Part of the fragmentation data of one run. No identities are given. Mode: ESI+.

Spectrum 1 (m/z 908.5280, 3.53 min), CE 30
msms:
  184.073: 1.000
  725.458: 0.088
  185.078: 0.048
  849.445: 0.045

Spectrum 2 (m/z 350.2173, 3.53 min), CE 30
msms:
  151.096: 1.000
  184.074: 0.957
  89.060: 0.663
  99.081: 0.477
  85.101: 0.439
  138.044: 0.401
  192.008: 0.400

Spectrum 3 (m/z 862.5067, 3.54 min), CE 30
msms:
  184.073: 1.000

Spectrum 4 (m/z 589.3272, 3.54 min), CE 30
msms:
  184.073: 1.000
  123.117: 0.795
  119.086: 0.765
  102.091: 0.597
  84.081: 0.567
  191.178: 0.510
  381.774: 0.485
  459.847: 0.461
  284.101: 0.445

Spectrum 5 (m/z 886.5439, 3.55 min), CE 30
msms:
  184.073: 1.000

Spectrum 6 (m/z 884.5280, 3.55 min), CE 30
msms:
  184.073: 1.000

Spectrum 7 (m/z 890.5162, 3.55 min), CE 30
msms:
  184.073: 1.000

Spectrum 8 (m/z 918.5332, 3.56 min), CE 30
msms:
  184.073: 1.000

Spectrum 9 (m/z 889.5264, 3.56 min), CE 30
msms:
  184.073: 1.000
  185.077: 0.075

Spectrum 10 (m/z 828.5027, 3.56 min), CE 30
msms:
  184.073: 1.000

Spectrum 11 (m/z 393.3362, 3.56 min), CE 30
msms:
  375.327: 1.000
  305.250: 0.727
  109.101: 0.627
  127.112: 0.591
  121.101: 0.394
  314.756: 0.381
  184.074: 0.356
  145.868: 0.330
  164.106: 0.284

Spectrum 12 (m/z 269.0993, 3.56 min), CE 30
msms:
  269.099: 1.000
  109.102: 0.211
  123.117: 0.205
  121.101: 0.146
  133.146: 0.135
  233.280: 0.131
  78.927: 0.127

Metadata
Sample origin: Caenorhabditis elegans
MS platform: Thermo Orbitrap ID-X Tribrid
Run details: material: whole worms (day 1 adults); method: positive mode lipidomics, C18; genotype: osm-8(dr170) ptr-23(dr180) double mutant; medium: NGM plates with OP50, 51 mM NaCl; time: day 1 adult; sample source: C.Elegans tissue
Study: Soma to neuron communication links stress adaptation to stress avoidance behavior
